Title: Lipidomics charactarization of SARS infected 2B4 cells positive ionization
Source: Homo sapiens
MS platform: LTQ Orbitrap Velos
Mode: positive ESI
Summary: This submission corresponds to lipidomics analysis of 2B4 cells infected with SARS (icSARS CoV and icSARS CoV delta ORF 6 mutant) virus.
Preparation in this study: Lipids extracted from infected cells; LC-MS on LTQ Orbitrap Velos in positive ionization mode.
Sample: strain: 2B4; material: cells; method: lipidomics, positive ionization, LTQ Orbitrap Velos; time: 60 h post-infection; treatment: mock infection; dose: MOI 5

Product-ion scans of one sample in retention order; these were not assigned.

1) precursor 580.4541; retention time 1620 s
Ion m/z|Relative
270.279|1.00
281.106|0.02
337.197|0.09
547.482|0.03
562.482|0.30

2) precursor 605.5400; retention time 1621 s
Ion m/z|Relative
247.174|0.09
263.167|0.05
264.175|0.05
265.194|0.41
266.200|0.17
267.195|0.16
319.212|0.06
320.211|0.07
321.231|0.11
322.238|0.05
341.269|0.12
342.268|0.17
343.259|0.07
530.495|0.07
531.501|0.08
549.392|0.06
587.378|0.09
605.543|1.00

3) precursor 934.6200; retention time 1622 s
Ion m/z|Relative
283.026|0.08
287.036|0.11
605.672|0.03
650.491|0.05
652.634|0.03
673.741|0.17
674.546|1.00
676.576|0.04
692.487|0.04
805.367|0.04
821.278|0.03
878.700|0.10
888.587|0.03
898.608|0.06
905.745|0.09
916.664|0.43
917.624|0.04
923.407|0.04

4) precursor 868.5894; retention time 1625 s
Ion m/z|Relative
183.973|0.11
454.390|0.04
508.347|0.07
544.413|0.06
564.246|0.07
583.999|0.03
600.410|0.05
627.586|0.07
628.525|0.06
683.467|0.15
770.602|0.06
781.444|0.06
808.395|0.03
809.568|0.08
832.631|0.10
833.627|0.05
850.566|1.00
851.491|0.05

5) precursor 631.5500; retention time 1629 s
Ion m/z|Relative
145.041|0.11
163.094|0.17
189.093|0.11
267.226|0.21
268.245|0.19
271.210|0.15
272.209|0.15
289.221|0.23
290.228|0.26
328.243|0.12
341.307|0.14
342.275|0.16
345.260|0.73
346.255|1.00
347.276|0.26
556.536|0.20
557.551|0.11
574.543|0.11

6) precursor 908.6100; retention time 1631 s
Ion m/z|Relative
280.982|0.12
283.042|0.20
626.555|0.20
628.591|0.26
629.596|0.12
647.607|0.20
648.619|1.00
649.789|0.15
650.598|0.57
683.584|0.13
712.585|0.31
774.538|0.16
872.625|0.34
873.750|0.29
879.059|0.25
879.725|0.67
890.523|0.80
891.682|0.33

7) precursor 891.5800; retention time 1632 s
Ion m/z|Relative
346.274|0.03
424.364|0.04
505.245|0.04
607.425|0.05
629.538|0.20
630.547|0.37
631.587|1.00
639.446|0.04
677.271|0.05
706.483|0.08
831.721|0.05
835.625|0.05
855.666|0.09
856.575|0.04
862.705|0.10
873.596|0.52
874.642|0.09
891.575|0.14

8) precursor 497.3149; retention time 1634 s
Ion m/z|Relative
288.288|0.03
385.191|0.11
441.254|1.00
497.315|0.10

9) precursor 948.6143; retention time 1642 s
Ion m/z|Relative
629.577|0.60
688.636|0.10
692.552|0.09
706.554|0.07
763.475|0.11
783.539|0.06
819.556|0.30
857.598|0.08
870.429|0.08
875.617|0.15
888.634|0.09
892.579|0.17
896.874|0.08
904.602|0.10
912.601|0.09
913.646|0.17
930.719|1.00
931.719|0.49

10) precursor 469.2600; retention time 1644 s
Ion m/z|Relative
363.204|0.11
397.305|0.09
399.180|0.29
433.282|0.84
469.258|1.00

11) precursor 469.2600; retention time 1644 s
Ion m/z|Relative
399.166|0.51
413.241|0.07
433.275|1.00
451.324|0.05
469.263|0.24

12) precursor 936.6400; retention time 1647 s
Ion m/z|Relative
282.968|0.09
639.408|0.05
675.614|0.10
676.536|0.56
694.383|0.24
695.356|0.26
732.453|0.15
733.452|0.29
749.458|0.10
750.456|0.59
751.417|1.00
788.603|0.06
789.507|0.11
806.606|0.13
807.489|0.29
845.578|0.08
863.606|0.07
901.711|0.22
